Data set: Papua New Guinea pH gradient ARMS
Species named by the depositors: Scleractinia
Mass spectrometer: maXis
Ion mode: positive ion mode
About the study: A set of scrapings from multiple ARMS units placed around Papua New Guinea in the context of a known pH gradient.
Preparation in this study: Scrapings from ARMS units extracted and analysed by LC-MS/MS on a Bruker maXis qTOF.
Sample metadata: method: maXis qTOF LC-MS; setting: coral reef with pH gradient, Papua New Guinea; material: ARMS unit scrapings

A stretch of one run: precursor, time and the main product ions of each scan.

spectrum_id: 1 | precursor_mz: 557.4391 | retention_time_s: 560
|m/z (Th)|height|
|---:|---:|
|158.962|156|
|200.960|283|
|213.161|91|
|216.922|82|
|221.122|161|
|224.101|119|
|226.954|76|
|270.277|105|
|289.147|130|
|291.140|144|
|293.140|119|
|316.117|127|
|333.177|96|
|336.922|93|
|337.927|170|
|343.227|79|
|367.100|79|
|411.174|79|
|433.271|110|
|515.337|122|
|549.311|51|
|554.370|221|
|555.289|79|
|555.542|51|
|557.438|999|

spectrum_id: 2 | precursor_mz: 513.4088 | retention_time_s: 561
|m/z (Th)|height|
|---:|---:|
|129.985|46|
|142.932|66|
|158.961|39|
|175.033|65|
|180.018|46|
|181.005|88|
|210.181|93|
|216.917|55|
|226.949|62|
|239.962|81|
|243.944|75|
|260.892|47|
|311.228|59|
|318.308|28|
|328.226|54|
|348.152|78|
|354.801|70|
|392.111|44|
|444.298|50|
|504.158|59|
|504.529|36|
|510.559|55|
|511.239|63|
|511.351|80|
|513.410|999|

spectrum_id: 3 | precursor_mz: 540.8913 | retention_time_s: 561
|m/z (Th)|height|
|---:|---:|
|158.964|223|
|174.949|123|
|191.105|100|
|191.173|98|
|200.952|999|
|201.149|50|
|201.949|100|
|226.947|100|
|232.906|96|
|247.111|83|
|250.874|35|
|256.264|100|
|265.113|73|
|270.968|52|
|285.275|102|
|285.305|94|
|311.197|92|
|327.228|113|
|395.475|88|
|423.808|100|
|442.877|60|
|478.334|85|
|495.393|83|
|507.282|71|
|507.322|79|
|523.328|123|
|538.343|71|
|538.419|65|
|538.580|63|
|539.384|75|

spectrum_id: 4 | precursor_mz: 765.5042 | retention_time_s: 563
|m/z (Th)|height|
|---:|---:|
|125.097|42|
|207.158|44|
|226.954|162|
|285.219|48|
|289.913|37|
|302.248|54|
|362.918|33|
|378.905|33|
|393.293|47|
|417.251|38|
|419.335|33|
|420.343|69|
|421.930|38|
|422.880|33|
|423.253|37|
|433.356|36|
|437.359|44|
|464.861|56|
|488.910|46|
|493.294|33|
|493.336|52|
|495.116|33|
|495.346|804|
|496.348|289|
|497.354|106|
|499.221|35|
|629.251|33|
|694.848|36|
|697.447|33|
|700.525|33|
|701.494|33|
|754.233|35|
|755.446|45|
|762.572|38|
|763.459|38|
|765.507|999|

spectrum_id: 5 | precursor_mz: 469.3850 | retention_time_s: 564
|m/z (Th)|height|
|---:|---:|
|129.983|138|
|132.081|108|
|135.115|96|
|158.967|224|
|170.069|145|
|174.129|143|
|174.955|106|
|194.921|111|
|199.176|165|
|200.952|111|
|263.874|76|
|267.049|118|
|294.076|106|
|331.256|62|
|469.385|999|

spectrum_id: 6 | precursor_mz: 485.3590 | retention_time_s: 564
|m/z (Th)|height|
|---:|---:|
|91.059|132|
|128.959|113|
|158.969|139|
|161.064|120|
|172.113|97|
|194.929|71|
|196.862|66|
|197.981|135|
|200.957|99|
|205.183|83|
|208.049|120|
|226.947|92|
|235.248|149|
|237.083|45|
|253.121|118|
|259.115|149|
|264.926|42|
|267.147|120|
|335.088|106|
|409.438|73|
|427.205|38|
|442.355|71|
|467.361|61|
|469.368|102|
|478.558|40|
|478.767|45|
|480.829|80|
|482.471|57|
|482.531|123|
|483.254|83|
|483.289|106|
|483.341|92|
|483.383|109|
|485.358|999|

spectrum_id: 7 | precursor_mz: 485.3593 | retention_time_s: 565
|m/z (Th)|height|
|---:|---:|
|124.895|115|
|129.992|71|
|158.959|194|
|160.058|49|
|163.147|81|
|167.005|111|
|208.055|91|
|232.054|103|
|291.196|65|
|308.067|89|
|356.822|83|
|358.248|107|
|445.353|71|
|455.307|40|
|481.278|40|
|483.332|79|
|483.367|144|
|483.551|95|
|485.358|999|

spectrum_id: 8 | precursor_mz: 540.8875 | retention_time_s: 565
|m/z (Th)|height|
|---:|---:|
|129.985|97|
|135.004|89|
|137.133|117|
|158.957|112|
|173.078|109|
|174.951|114|
|180.101|66|
|183.094|165|
|200.951|999|
|201.955|114|
|226.956|150|
|229.891|46|
|245.102|127|
|247.187|84|
|249.090|173|
|252.883|107|
|255.053|119|
|265.957|71|
|268.940|107|
|269.935|102|
|329.249|112|
|336.923|84|
|337.142|147|
|479.315|102|
|481.221|89|
|500.351|51|
|521.306|48|
|538.351|216|
|538.581|142|

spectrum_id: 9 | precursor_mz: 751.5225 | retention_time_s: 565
|m/z (Th)|height|
|---:|---:|
|144.101|65|
|191.105|81|
|205.086|78|
|215.168|89|
|226.952|170|
|280.036|108|
|288.238|62|
|289.158|65|
|293.154|81|
|313.241|68|
|329.243|167|
|333.665|77|
|352.258|118|
|378.173|96|
|404.926|87|
|408.919|78|
|411.184|86|
|461.267|71|
|477.338|117|
|478.340|154|
|479.285|67|
|479.340|120|
|481.368|999|
|482.367|115|
|483.382|86|
|486.374|65|
|509.024|89|
|527.303|84|
|540.935|102|
|589.401|78|
|599.449|72|
|608.871|74|
|612.461|77|
|708.660|72|
|748.541|71|
|751.530|191|

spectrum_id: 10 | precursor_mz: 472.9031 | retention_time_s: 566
|m/z (Th)|height|
|---:|---:|
|90.973|126|
|129.985|209|
|158.962|81|
|192.061|59|
|200.953|999|
|204.036|47|
|226.949|250|
|271.090|72|
|282.118|65|
|286.104|99|
|305.067|77|
|305.248|112|
|310.930|144|
|321.166|65|
|336.303|92|
|336.929|158|
|362.332|92|
|406.331|146|
|407.292|90|
|413.248|85|
|415.253|128|
|430.902|130|
|432.151|70|
|435.251|101|
|470.352|115|
|470.382|119|
|470.421|67|
|471.312|83|
|471.374|146|

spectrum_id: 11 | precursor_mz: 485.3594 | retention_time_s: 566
|m/z (Th)|height|
|---:|---:|
|121.068|48|
|158.964|208|
|195.062|170|
|200.947|280|
|215.033|170|
|220.068|164|
|228.132|161|
|301.141|175|
|312.287|131|
|325.241|92|
|326.211|107|
|340.164|104|
|353.188|128|
|439.141|74|
|439.337|110|
|447.320|107|
|483.341|616|
|485.358|999|

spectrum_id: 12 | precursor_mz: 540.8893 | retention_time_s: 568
|m/z (Th)|height|
|---:|---:|
|129.990|181|
|132.987|142|
|135.004|97|
|158.962|102|
|174.952|87|
|184.973|142|
|200.951|999|
|201.955|129|
|203.104|113|
|226.951|129|
|236.896|121|
|236.973|81|
|238.925|105|
|242.929|100|
|285.148|52|
|315.234|110|
|375.920|87|
|380.262|105|
|407.210|178|
|427.303|73|
|447.295|87|
|466.329|155|
|470.360|105|
|475.328|92|
|479.355|152|
|497.328|142|
|498.096|113|
|504.830|134|
|526.179|89|
|537.400|121|
|538.354|113|
|538.399|113|

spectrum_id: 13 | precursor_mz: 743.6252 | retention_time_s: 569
|m/z (Th)|height|
|---:|---:|
|121.070|101|
|158.962|222|
|159.110|121|
|163.109|110|
|200.952|191|
|226.952|451|
|264.931|112|
|265.957|202|
|336.929|471|
|346.177|110|
|361.166|119|
|364.916|103|
|377.411|106|
|380.330|161|
|380.953|125|
|394.278|106|
|401.951|106|
|404.920|312|
|408.203|106|
|416.264|132|
|432.879|141|
|446.929|136|
|461.331|152|
|469.118|161|
|472.906|123|
|474.901|141|
|476.726|125|
|477.341|456|
|478.330|103|
|479.341|156|
|554.306|117|
|699.387|132|
|719.850|130|
|741.502|222|
|741.590|103|
|743.628|999|

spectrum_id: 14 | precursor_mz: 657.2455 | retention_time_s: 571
|m/z (Th)|height|
|---:|---:|
|164.926|166|
|167.108|123|
|203.101|112|
|216.917|118|
|226.951|118|
|279.164|115|
|297.299|129|
|331.136|137|
|337.852|134|
|338.923|137|
|347.129|142|
|352.366|131|
|383.903|139|
|404.905|139|
|413.880|112|
|437.779|158|
|441.288|161|
|472.927|121|
|520.234|137|
|524.396|129|
|534.203|123|
|535.331|126|
|543.247|131|
|579.216|228|
|579.748|126|
|580.246|171|
|581.202|265|
|607.210|249|
|609.219|121|
|639.239|999|
|640.238|429|
|640.337|179|
|640.508|123|
|641.256|659|
|642.234|230|
|657.244|131|

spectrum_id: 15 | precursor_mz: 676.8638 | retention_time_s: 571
|m/z (Th)|height|
|---:|---:|
|107.967|99|
|193.083|97|
|195.140|90|
|200.953|999|
|226.947|93|
|242.928|84|
|253.086|81|
|259.146|115|
|265.954|208|
|268.997|170|
|270.976|131|
|296.024|115|
|306.225|118|
|310.920|124|
|329.108|93|
|329.216|99|
|336.930|678|
|355.233|84|
|357.243|106|
|373.231|111|
|377.248|90|
|393.247|88|
|404.924|104|
|407.210|86|
|416.272|90|
|447.910|79|
|457.862|115|
|537.968|99|
|583.487|108|
|585.267|79|
|598.470|84|
|619.524|79|
|620.242|75|
|637.253|99|
|674.492|81|
|674.540|194|

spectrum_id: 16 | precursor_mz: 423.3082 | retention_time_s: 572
|m/z (Th)|height|
|---:|---:|
|95.086|107|
|97.064|123|
|107.082|142|
|123.082|160|
|133.103|205|
|136.084|134|
|149.137|121|
|150.934|136|
|151.115|113|
|158.964|142|
|173.124|178|
|175.150|118|
|177.128|252|
|179.146|359|
|191.144|136|
|193.154|273|
|197.136|144|
|201.161|136|
|218.924|97|
|226.953|102|
|255.157|163|
|259.166|126|
|275.197|212|
|277.173|121|
|283.162|92|
|293.206|107|
|293.233|136|
|321.131|150|
|331.265|999|
|332.256|194|
|349.265|118|
|363.211|107|
|367.258|136|
|371.155|105|
|421.290|113|
|423.303|118|

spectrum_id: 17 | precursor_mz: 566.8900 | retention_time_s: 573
|m/z (Th)|height|
|---:|---:|
|90.977|117|
|97.041|85|
|146.103|69|
|152.926|50|
|158.965|382|
|159.966|59|
|175.142|52|
|179.136|60|
|197.967|44|
|200.946|57|
|226.203|44|
|226.835|42|
|226.952|999|
|252.092|61|
|275.116|50|
|282.319|42|
|283.323|66|
|289.175|69|
|294.929|78|
|295.952|46|
|298.918|47|
|311.928|47|
|320.870|42|
|430.402|45|
|443.381|44|
|468.967|47|
|493.240|43|
|501.344|40|
|502.864|50|
|504.454|71|
|506.365|54|
|533.256|43|
|539.275|43|
|564.613|53|
|565.215|57|
|565.331|61|

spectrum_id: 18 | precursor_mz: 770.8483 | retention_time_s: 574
|m/z (Th)|height|
|---:|---:|
|158.961|282|
|179.141|112|
|198.079|141|
|226.953|999|
|227.950|116|
|287.117|83|
|294.940|95|
|320.952|139|
|360.837|85|
|362.928|846|
|363.936|89|
|364.939|89|
|365.924|87|
|381.202|85|
|411.280|85|
|416.885|87|
|429.160|118|
|430.911|213|
|447.270|99|
|478.357|85|
|496.161|95|
|498.376|91|
|569.216|87|
|630.964|91|
|634.508|85|
|636.189|99|
|637.288|232|
|637.429|91|
|638.264|89|
|639.858|85|
|650.408|85|
|705.445|126|
|708.559|85|
|767.599|102|
|768.504|110|
|768.575|93|

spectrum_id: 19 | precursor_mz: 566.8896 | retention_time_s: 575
|m/z (Th)|height|
|---:|---:|
|90.975|62|
|157.101|37|
|158.963|496|
|159.966|67|
|160.963|51|
|162.943|47|
|184.073|55|
|223.122|54|
|226.950|999|
|227.959|96|
|228.003|33|
|228.947|54|
|229.951|46|
|230.250|36|
|231.926|58|
|235.126|39|
|242.144|33|
|266.964|37|
|282.310|59|
|283.320|69|
|285.939|67|
|294.947|108|
|319.147|45|
|320.158|61|
|333.240|48|
|362.919|52|
|362.945|41|
|429.288|52|
|438.375|53|
|483.398|46|
|498.007|36|
|501.384|53|
|563.438|58|
|564.317|59|
|564.586|47|
|565.329|51|

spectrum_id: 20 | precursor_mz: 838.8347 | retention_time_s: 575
|m/z (Th)|height|
|---:|---:|
|136.063|111|
|158.966|234|
|226.949|784|
|227.955|123|
|242.919|92|
|245.077|120|
|294.928|243|
|294.950|268|
|295.944|113|
|326.905|106|
|339.111|116|
|362.931|853|
|363.932|169|
|364.933|113|
|375.928|95|
|383.880|136|
|390.211|132|
|404.916|102|
|430.913|999|
|431.897|104|
|431.922|229|
|432.900|97|
|477.300|146|
|478.305|92|
|498.903|210|
|566.891|136|
|567.859|99|
|632.875|113|
|635.918|95|
|651.876|120|
|705.257|123|
|705.466|120|
|725.301|90|
|770.567|157|
|835.691|90|
|836.491|139|

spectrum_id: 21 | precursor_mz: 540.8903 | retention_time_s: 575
|m/z (Th)|height|
|---:|---:|
|129.989|120|
|133.066|130|
|135.004|103|
|160.061|37|
|200.952|999|
|201.954|33|
|202.948|33|
|215.136|43|
|226.953|198|
|242.944|66|
|251.104|107|
|273.027|84|
|298.072|78|
|315.192|86|
|332.979|80|
|336.933|138|
|339.155|82|
|386.970|58|
|402.293|43|
|411.188|91|
|453.114|93|
|478.337|58|
|479.333|91|
|482.453|52|
|497.306|56|
|527.321|52|
|538.369|154|
|538.573|62|
|538.790|60|

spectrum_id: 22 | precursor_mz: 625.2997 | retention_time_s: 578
|m/z (Th)|height|
|---:|---:|
|100.087|127|
|154.933|116|
|158.964|140|
|200.950|348|
|216.920|135|
|218.915|175|
|252.971|122|
|255.930|135|
|264.929|124|
|265.957|119|
|319.229|146|
|325.220|138|
|336.234|999|
|336.913|143|
|337.233|216|
|354.251|170|
|358.211|124|
|365.204|203|
|404.928|122|
|411.191|127|
|464.203|146|
|485.355|162|
|526.357|162|
|551.268|354|
|552.257|116|
|578.240|238|
|578.271|181|
|578.445|143|
|579.268|165|
|593.270|127|
|594.296|132|
|605.329|132|
|618.394|116|
|622.469|116|
|623.397|192|
|625.303|564|

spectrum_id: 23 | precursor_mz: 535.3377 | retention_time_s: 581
|m/z (Th)|height|
|---:|---:|
|129.987|44|
|130.003|42|
|130.988|39|
|142.938|794|
|144.937|128|
|145.044|58|
|158.962|298|
|162.941|70|
|173.070|53|
|197.967|50|
|226.952|124|
|227.955|64|
|230.928|42|
|243.938|54|
|248.136|45|
|262.251|44|
|265.954|34|
|270.128|62|
|271.199|53|
|281.200|46|
|294.947|72|
|315.125|54|
|327.846|35|
|367.075|58|
|383.342|46|
|409.112|52|
|446.261|42|
|467.345|75|
|477.348|65|
|492.189|45|
|532.397|53|
|532.439|68|
|533.247|43|
|533.353|34|
|533.402|52|
|535.340|999|

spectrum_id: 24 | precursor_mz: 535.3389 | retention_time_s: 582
|m/z (Th)|height|
|---:|---:|
|107.963|57|
|127.113|60|
|142.938|339|
|143.940|36|
|144.823|25|
|144.936|37|
|158.965|90|
|161.072|41|
|172.887|35|
|201.952|53|
|216.973|46|
|226.749|40|
|226.950|102|
|227.832|37|
|239.239|45|
|263.900|44|
|265.962|37|
|307.108|36|
|309.099|40|
|312.066|36|
|329.242|69|
|335.212|24|
|337.128|50|
|362.927|55|
|379.297|79|
|381.793|38|
|382.809|61|
|413.241|67|
|477.348|48|
|495.263|35|
|519.327|28|
|532.347|39|
|532.843|49|
|533.309|86|
|533.361|43|
|535.342|999|

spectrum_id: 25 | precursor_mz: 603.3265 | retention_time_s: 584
|m/z (Th)|height|
|---:|---:|
|130.985|88|
|142.943|138|
|143.085|89|
|158.966|235|
|159.970|101|
|197.973|76|
|201.048|80|
|216.929|93|
|219.098|89|
|226.952|268|
|227.949|91|
|265.957|70|
|290.222|70|
|294.937|75|
|310.928|83|
|321.199|68|
|329.249|70|
|333.945|75|
|336.927|65|
|348.228|75|
|349.224|96|
|351.213|66|
|355.830|71|
|362.932|70|
|455.299|65|
|535.170|66|
|535.341|999|
|536.344|330|
|536.404|78|
|537.346|96|
|538.342|131|
|556.872|85|
|574.852|83|
|600.380|65|
|601.410|86|
|601.447|73|

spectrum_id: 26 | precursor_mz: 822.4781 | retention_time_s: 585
|m/z (Th)|height|
|---:|---:|
|140.960|68|
|173.072|69|
|226.953|122|
|328.223|62|
|328.999|72|
|348.889|57|
|349.926|70|
|362.926|162|
|369.235|65|
|381.084|64|
|409.224|78|
|430.918|61|
|446.882|88|
|464.902|81|
|466.543|58|
|477.329|61|
|485.179|68|
|498.913|107|
|535.366|76|
|566.725|85|
|583.861|61|
|587.839|59|
|603.953|104|
|604.301|59|
|606.338|73|
|608.874|59|
|665.537|66|
|686.462|64|
|709.294|69|
|735.810|73|
|738.572|58|
|744.864|66|
|753.518|77|
|819.595|82|
|820.399|76|
|822.482|999|

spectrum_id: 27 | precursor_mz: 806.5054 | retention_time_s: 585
|m/z (Th)|height|
|---:|---:|
|158.963|197|
|200.952|125|
|226.953|548|
|276.934|93|
|284.953|83|
|302.243|106|
|328.890|118|
|342.218|100|
|362.923|403|
|378.894|183|
|401.933|216|
|404.931|137|
|413.268|85|
|421.264|114|
|430.913|189|
|437.895|114|
|464.902|104|
|498.899|96|
|514.908|98|
|526.872|106|
|530.863|96|
|536.344|85|
|567.914|89|
|602.223|160|
|603.321|89|
|604.318|102|
|634.868|81|
|644.350|81|
|671.315|85|
|672.326|91|
|707.853|102|
|709.835|83|
|737.366|98|
|737.571|85|
|803.517|100|
|806.510|999|

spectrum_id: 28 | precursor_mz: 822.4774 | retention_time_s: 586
|m/z (Th)|height|
|---:|---:|
|158.959|109|
|171.971|102|
|200.946|74|
|226.950|172|
|229.954|90|
|303.192|98|
|336.923|70|
|337.928|94|
|352.892|76|
|362.930|85|
|378.892|76|
|391.304|79|
|393.302|116|
|403.311|85|
|411.017|98|
|420.884|70|
|430.914|116|
|455.302|65|
|500.902|115|
|514.868|72|
|533.287|120|
|540.905|92|
|552.297|79|
|566.862|81|
|600.852|139|
|610.870|83|
|617.360|83|
|666.827|66|
|667.881|109|
|676.855|89|
|744.789|96|
|762.803|68|
|790.013|111|
|819.533|68|
|820.137|107|
|822.481|999|

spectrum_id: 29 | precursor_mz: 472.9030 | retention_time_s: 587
|m/z (Th)|height|
|---:|---:|
|62.909|99|
|129.985|151|
|170.963|131|
|193.155|142|
|198.956|140|
|200.954|999|
|201.951|110|
|203.189|64|
|226.957|128|
|231.187|80|
|263.118|82|
|267.979|133|
|270.039|71|
|270.982|87|
|291.898|101|
|321.990|101|
|336.924|227|
|337.065|85|
|402.360|149|
|406.202|142|
|407.286|46|
|413.337|238|
|414.332|80|
|427.862|117|
|429.337|99|
|435.366|96|
|445.230|48|
|454.215|92|
|464.868|44|
|470.290|133|
|471.313|119|
|471.338|275|
|471.386|131|

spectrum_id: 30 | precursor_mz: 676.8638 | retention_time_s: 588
|m/z (Th)|height|
|---:|---:|
|176.996|127|
|200.953|388|
|202.957|182|
|226.948|393|
|235.126|133|
|242.916|133|
|266.194|172|
|294.950|146|
|336.927|606|
|338.921|122|
|362.924|109|
|367.895|143|
|401.953|205|
|402.957|182|
|404.916|999|
|405.928|130|
|409.233|122|
|430.919|245|
|441.288|109|
|446.887|122|
|447.906|114|
|472.904|359|
|472.945|122|
|473.902|177|
|479.372|138|
|514.978|109|
|515.877|193|
|559.887|117|
|608.866|122|
|634.865|117|
|635.914|140|
|640.433|151|
|650.855|154|
|673.216|140|
|674.490|148|
|674.535|135|
